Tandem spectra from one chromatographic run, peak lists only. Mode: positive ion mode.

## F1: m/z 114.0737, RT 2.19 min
Top: 72.9378. High: 73.0475; 90.9483; 91.0580. Low: 69.0706; 79.0549; 96.0812; 97.0654; 108.9587.

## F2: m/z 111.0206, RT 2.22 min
Top: 88.0048. Mid: 56.9654; 78.9996; 79.0184; 97.0102. Low: 53.9364; 60.0192; 60.0451; 67.9900; 69.0452; 70.0132; 97.0588.

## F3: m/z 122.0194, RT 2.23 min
Top: 122.0196. Mid: 70.0132; 79.0185; 97.0079; 104.0092. Low: 60.9870; 75.0321; 78.9977; 79.0505.

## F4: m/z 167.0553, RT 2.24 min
Top: 84.9603. Mid: 102.9707; 149.0450; 167.0555. Low: 125.9863; 143.9970.

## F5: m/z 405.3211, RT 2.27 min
Top: 169.0347. High: 151.0243; 405.3218. Mid: 135.0292. Low: 216.8779; 289.0188; 387.3121.

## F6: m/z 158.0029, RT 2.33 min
Top: 106.9924; 125.0029. High: 111.9688. Mid: 70.9425; 78.9977; 95.9741; 97.0081; 129.9792; 139.9632; 158.0032. Low: 54.9475; 63.0028; 88.9528; 116.9766.

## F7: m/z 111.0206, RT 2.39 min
Top: 88.0049. Mid: 56.9656; 78.9997; 79.0184; 97.0101. Low: 55.0137; 55.0187; 60.0451; 60.0598; 69.0455; 83.0497; 83.0611; 93.0704.

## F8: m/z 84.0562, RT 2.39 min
Top: 84.0562. Mid: 56.0502. Low: 72.0286; 78.0984.

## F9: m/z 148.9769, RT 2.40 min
Top: 84.9603; 121.0288. Mid: 82.9778.

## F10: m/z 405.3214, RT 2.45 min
Top: 169.0347. High: 151.0242; 405.3215. Mid: 135.0295. Low: 153.0042; 153.0396; 171.0141; 216.8746; 387.3123.

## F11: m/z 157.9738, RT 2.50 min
Top: 106.9925; 125.0029. High: 111.9688. Mid: 78.9977; 95.9740; 97.0082; 129.9791. Low: 54.9477; 63.0029; 70.9425; 88.9530; 139.9635; 157.9741.

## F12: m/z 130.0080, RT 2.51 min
Top: 97.0081. High: 78.9977; 120.0239. Mid: 68.9528; 88.9531; 102.0134; 130.0081. Low: 60.9870; 74.0971; 85.9858; 88.9908; 99.0118; 102.0222; 113.9437; 125.0028.

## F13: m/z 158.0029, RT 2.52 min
Top: 106.9924; 125.0028. High: 111.9688. Mid: 70.9425; 78.9977; 95.9739; 97.0081; 129.9791; 139.9634. Low: 54.9477; 88.9530; 116.9768; 158.0032.

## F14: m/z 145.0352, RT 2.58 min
Top: 122.0195. High: 121.9663. Mid: 75.0266; 84.9601; 93.0369; 103.9561; 104.0090. Low: 56.0006; 62.9297; 110.1497; 122.9668.

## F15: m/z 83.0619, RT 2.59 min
Top: 72.0285. High: 56.0502; 63.0232. Mid: 73.9393.

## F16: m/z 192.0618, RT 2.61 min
Top: 128.0195. High: 110.0091. Mid: 82.0145; 100.0247; 146.0299; 169.0347. Low: 52.9154; 74.9814; 75.9580; 80.9814; 82.0283; 82.9034; 86.9934; 96.9960; 123.9648; 148.0523; 151.0354; 185.8398.

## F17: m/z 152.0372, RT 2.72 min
Top: 130.0171. High: 102.0224; 112.0067. Mid: 70.9804; 84.0120; 88.9908; 107.0013; 134.9960; 148.0275. Low: 95.0609; 116.9855; 120.0328.

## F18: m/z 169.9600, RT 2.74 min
Top: 129.0201. High: 107.9603; 111.0095; 147.0306. Mid: 83.0152; 101.0254; 110.0090; 128.0195; 146.0298; 151.9499; 169.9602. Low: 69.9836; 82.0144; 87.9563; 87.9939; 92.9501; 100.0248; 106.0044; 119.0356.

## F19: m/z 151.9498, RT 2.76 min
Top: 129.0202. High: 101.0254. Mid: 69.9836; 82.0144; 83.0152; 87.9940; 100.0248; 106.0044; 107.9602; 110.0090; 111.0095; 119.0358; 128.0195; 147.0306. Low: 68.9828; 83.0177; 86.9933; 92.9499; 105.0036; 110.0714; 118.0350; 133.9989; 146.0301.

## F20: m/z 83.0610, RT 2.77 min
Top: 71.0298. High: 62.0245; 72.0286; 83.0610. Mid: 63.0233. Low: 80.0351.

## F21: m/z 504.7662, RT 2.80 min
Top: 122.9248. High: 336.8436. Mid: 252.8825.

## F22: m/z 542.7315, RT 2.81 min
Top: 122.9248; 206.8859. High: 290.8473.

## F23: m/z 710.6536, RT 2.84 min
Top: 122.9248; 206.8859; 290.8473. Low: 374.8082; 458.7693.

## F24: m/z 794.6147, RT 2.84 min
Top: 122.9249; 206.8860; 290.8474. Mid: 458.7699. Low: 374.8085.

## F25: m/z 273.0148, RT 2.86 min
Top: 255.0045; 273.0150. High: 94.9302. Mid: 188.8963; 204.8703; 214.9624. Low: 97.0457; 97.0493; 104.9763; 122.9254; 174.9678.

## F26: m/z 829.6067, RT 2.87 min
Top: 122.9248; 206.8860. High: 290.8472. Mid: 124.9231; 208.8842; 223.1856; 274.8734; 288.3399; 292.8453; 442.7925; 510.0404; 526.4381; 622.4891; 672.5308. Low: 106.8468; 388.0885.

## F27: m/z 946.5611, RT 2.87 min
Top: 122.9248; 206.8859; 290.8473. Mid: 190.9118; 274.8734; 442.7977; 458.7693; 526.7568. Low: 143.0866; 161.2054; 335.1913; 336.8431; 358.8332; 359.7591; 374.8098; 438.4868; 641.8660; 787.3600; 819.5128; 839.9893.

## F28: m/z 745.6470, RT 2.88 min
Top: 122.9248; 206.8860. High: 290.8474. Mid: 124.9232; 208.8842; 274.8727; 442.7948; 458.7706; 517.9340; 534.0878; 655.5027. Low: 58.0058; 89.9190; 110.8971; 168.0171; 204.1948; 374.8078; 403.0621; 441.4036; 444.0706; 631.6844.

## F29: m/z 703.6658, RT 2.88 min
Top: 122.9248; 206.8858; 290.8470. Mid: 58.8877; 124.9231; 125.0373; 184.1353; 208.8842; 274.8729; 292.8453; 458.7710; 487.1531; 521.1624; 610.3173; 673.5185. Low: 58.9545; 278.1551.

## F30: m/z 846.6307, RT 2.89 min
Top: 122.9248; 206.8861; 290.8473. High: 274.8734. Mid: 190.9122; 358.8348; 418.9956; 426.8216; 442.7949. Low: 100.9258; 101.8521; 110.8952; 194.1488; 208.8842; 276.9927; 307.7753; 309.9525; 361.2369; 408.3072; 459.0312; 500.4359; 551.6017; 643.1947.

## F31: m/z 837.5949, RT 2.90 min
Top: 122.9248; 206.8860; 290.8476. Mid: 124.9231; 193.1726; 199.0925; 200.1412; 207.9781; 208.8842; 289.8101; 292.8449; 366.3126; 452.7558; 458.7708; 542.7270; 625.8387.

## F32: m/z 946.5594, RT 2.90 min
Top: 122.9249; 206.8860; 290.8474. High: 292.8456. Mid: 124.9231; 190.9118; 208.8838; 274.8736; 374.8087; 442.7964; 444.7943; 458.7694; 460.7686. Low: 75.9353; 147.0550; 158.9585; 192.9098; 226.8574; 276.8709; 358.8336; 360.8324; 376.8068; 528.7582; 698.6536; 830.9042.

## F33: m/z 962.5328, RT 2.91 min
Top: 122.9248; 206.8860; 290.8474. High: 458.7701. Mid: 374.8090; 542.7324. Low: 208.8835; 320.8651; 542.8750; 640.7607; 719.8141; 871.6762.

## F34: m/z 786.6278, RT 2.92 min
Top: 122.9248; 206.8860; 290.8473. Mid: 190.9126; 273.0144; 274.8738; 282.8159; 292.8454; 316.2505; 458.7687; 526.7607. Low: 92.9952; 111.1507; 374.7348; 380.9472; 433.7895; 639.2092.

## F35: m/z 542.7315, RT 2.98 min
Top: 122.9248; 206.8860. High: 290.8474.

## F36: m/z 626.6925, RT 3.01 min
Top: 122.9249; 206.8859; 290.8473. Low: 204.8704; 339.3906.

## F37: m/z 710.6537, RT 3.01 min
Top: 122.9248; 206.8859; 290.8473. Low: 124.9233; 231.9751; 374.8081; 458.7694; 498.8908; 588.1869; 589.2906.

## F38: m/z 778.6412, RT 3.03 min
Top: 122.9248; 206.8860; 290.8471. High: 274.8728. Mid: 58.0052; 88.0673; 128.0949; 190.9121; 215.9936; 216.0054; 442.7942; 445.9241; 472.7077; 535.8547; 569.4684. Low: 109.1402; 119.1466; 146.9027.

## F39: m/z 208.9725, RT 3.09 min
Top: 153.9925. Mid: 122.9248; 124.9229; 135.9822; 192.0689; 208.9723. Low: 72.0451; 74.0608; 121.9665; 173.0743; 191.9465; 204.1768.

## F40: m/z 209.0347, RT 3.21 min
Top: 153.9926. High: 192.0689; 209.0348. Mid: 72.0450; 120.0478; 173.0745; 185.9285; 191.0407; 191.0848; 203.9384. Low: 59.0610; 72.0814; 76.0737; 86.0368; 96.9956; 121.1053; 121.9666; 135.9820; 138.0584; 158.9003; 163.9880; 174.8774; 181.1003; 185.9694; 200.0440.

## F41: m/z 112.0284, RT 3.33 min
Top: 75.0103; 84.0156. Mid: 56.9654; 66.0050; 89.0025; 93.0208. Low: 62.0025; 70.0658; 79.9973; 81.0104; 90.0157.

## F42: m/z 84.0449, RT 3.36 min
Top: 84.0450. High: 56.0502. Low: 55.0550; 56.9655; 75.0102.

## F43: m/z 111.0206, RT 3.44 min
Top: 88.0048. Mid: 78.9996; 83.0610; 97.0100. Low: 55.0550; 57.9355; 61.9007; 69.0453; 70.0657; 79.0183; 83.0495; 93.0705.

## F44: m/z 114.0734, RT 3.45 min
Top: 72.9378; 73.0474; 91.0579. High: 90.9483. Mid: 68.0502. Low: 69.0705; 96.0815.

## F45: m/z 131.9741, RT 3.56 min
Top: 73.0475; 91.0581; 131.9745. High: 58.0659; 60.0272; 72.9314; 86.8956; 88.9340; 102.9247; 111.0554. Mid: 64.9236.

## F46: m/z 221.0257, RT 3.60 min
Top: 177.0365. Mid: 84.9602; 117.9879; 133.9748; 141.0252; 143.9971; 152.0412; 160.9935; 162.0076; 175.0013; 193.0119; 195.0470. Low: 87.9775; 105.0040; 132.9907; 156.9910; 179.9803; 221.0257.

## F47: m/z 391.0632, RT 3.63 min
Top: 159.0191; 177.0297. High: 98.9870; 171.0191; 231.0515. Mid: 116.9976; 128.0135; 146.0239; 184.9927; 189.0298; 215.0085; 219.0515; 227.9926; 287.0415; 331.0311. Low: 149.0243; 170.9333; 193.9985; 195.0402; 214.0244; 224.0137; 228.0852; 243.0515; 244.0353; 249.0619; 270.9987; 288.0269; 314.0047.

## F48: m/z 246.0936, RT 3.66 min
Top: 146.0299; 187.0564. High: 101.9641; 128.0194; 161.9961; 192.0067; 218.9811. Mid: 116.0707; 116.9748; 126.9592; 130.9903; 131.9744; 132.9696; 143.9856; 144.9696; 149.0007; 159.0616; 164.0404; 173.9961; 176.9722; 186.9915; 205.0019; 205.0664; 228.1065. Low: 141.0506; 141.1022; 148.0501; 161.0013.

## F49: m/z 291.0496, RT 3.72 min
Top: 214.0022; 232.0129. High: 157.0347; 172.9758; 190.9865; 201.0245; 208.9969; 229.0195; 250.0233. Mid: 85.0140; 97.9919; 100.9914; 103.0242; 110.9757; 116.0021; 128.9861; 129.0399; 139.0242; 142.0176; 154.9652; 155.0188; 170.0126; 173.0295; 188.0232; 204.0177; 219.0345; 254.9988; 273.0088.

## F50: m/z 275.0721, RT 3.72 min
Top: 144.0507; 188.0405; 216.0353. High: 162.0613; 170.0299; 172.0456; 234.0459. Mid: 126.0403; 154.0351; 198.0251. Low: 51.0782; 71.9972; 82.0145; 100.0249; 118.0353; 118.0866; 119.0900; 185.1765; 190.0565; 198.9126; 211.0543; 212.1839.

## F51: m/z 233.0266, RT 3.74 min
Top: 233.0269. Mid: 86.0970. Low: 63.8939; 116.9637; 160.9534; 168.8913; 190.9865; 201.0872; 218.8226.

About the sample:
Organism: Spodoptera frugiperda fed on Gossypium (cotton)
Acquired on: Q Exactive
Preparation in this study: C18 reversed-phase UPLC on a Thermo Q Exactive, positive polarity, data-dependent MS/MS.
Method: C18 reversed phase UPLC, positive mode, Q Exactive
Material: larval midgut content
Study: Massive Cotton pos gutcontent faeces
MassIVE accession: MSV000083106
